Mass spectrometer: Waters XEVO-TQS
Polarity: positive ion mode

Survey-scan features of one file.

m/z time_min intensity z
402.227 6.93 1.3e7 -
750.442 7.04 1.3e7 -
179.190 7.09 2.1e7 -
751.338 7.11 1.6e7 -
250.701 7.14 1.3e7 -
179.126 7.16 2.1e7 -
161.905 7.25 1.3e7 -
750.890 7.27 2.3e7 -
750.762 7.27 2.1e7 -
751.082 7.27 2.1e7 -
751.402 7.27 1.5e7 -
179.062 7.29 2.2e7 -
751.018 7.29 2.1e7 -
750.698 7.29 2.0e7 -
750.634 7.29 1.9e7 -
751.274 7.29 1.8e7 -
751.466 7.29 1.3e7 -
750.506 7.32 1.6e7 -
161.841 7.36 1.3e7 -
750.954 7.37 2.1e7 -
751.146 7.37 2.1e7 -
118.049 7.39 1.7e7 -
489.925 7.39 1.4e7 -
250.893 7.43 1.3e7 -
252.941 7.44 1.3e7 -
250.957 7.44 1.3e7 -
751.658 7.46 1.2e7 -
750.826 7.51 2.3e7 -
250.829 7.51 1.5e7 -
251.021 7.53 1.4e7 -
117.985 7.55 1.7e7 -
117.857 7.55 1.6e7 -
150.189 7.55 1.5e7 -
252.877 7.57 1.4e7 -
118.177 7.58 1.7e7 -
117.921 7.60 1.9e7 -
250.637 7.60 1.4e7 -
117.793 7.62 1.5e7 -
118.305 7.64 1.5e7 -
253.005 7.66 1.4e7 -
621.850 7.67 1.3e7 -
446.077 7.69 1.3e7 -
490.245 7.83 1.5e7 -
578.452 7.87 1.4e7 -
709.925 7.92 1.3e7 -
622.362 7.96 1.5e7 -
578.516 7.96 1.3e7 -
162.033 7.96 1.2e7 -
621.978 7.97 1.5e7 -
118.113 8.01 2.1e7 -
490.053 8.04 1.4e7 -
621.914 8.04 1.3e7 -
490.181 8.06 1.4e7 -
534.221 8.08 1.8e7 -
534.285 8.08 1.5e7 -
533.965 8.11 1.6e7 -
710.246 8.13 1.3e7 -
621.786 8.15 1.3e7 -
489.861 8.18 1.4e7 -
666.080 8.20 1.3e7 -
490.309 8.22 1.3e7 -
490.373 8.22 1.3e7 -
578.324 8.24 1.6e7 -
533.901 8.26 1.5e7 -
150.060 8.26 1.4e7 -
666.336 8.29 1.4e7 -
149.804 8.29 1.3e7 -
578.068 8.31 1.6e7 -
577.940 8.31 1.6e7 -
578.196 8.31 1.5e7 -
117.729 8.33 1.3e7 -
534.349 8.34 1.6e7 -
578.260 8.36 1.6e7 -
118.241 8.38 1.7e7 -
666.208 8.38 1.4e7 -
150.253 8.41 1.4e7 -
490.117 8.41 1.4e7 -
534.093 8.45 1.5e7 -
150.317 8.47 1.5e7 -
622.234 8.48 1.5e7 -
577.812 8.50 1.5e7 -
710.182 8.50 1.3e7 -
577.876 8.52 1.6e7 -
149.996 8.52 1.4e7 -
665.888 8.52 1.3e7 -
709.990 8.54 1.3e7 -
533.773 8.56 1.5e7 -
578.388 8.56 1.4e7 -
622.426 8.56 1.4e7 -
150.125 8.59 1.4e7 -
666.400 8.59 1.3e7 -
578.132 8.61 1.7e7 -
149.932 8.66 1.5e7 -
533.837 8.66 1.4e7 -
622.106 8.68 1.5e7 -
446.269 8.68 1.4e7 -
578.004 8.71 1.7e7 -
534.029 8.73 1.6e7 -
622.298 8.73 1.4e7 -
666.144 8.73 1.4e7 -
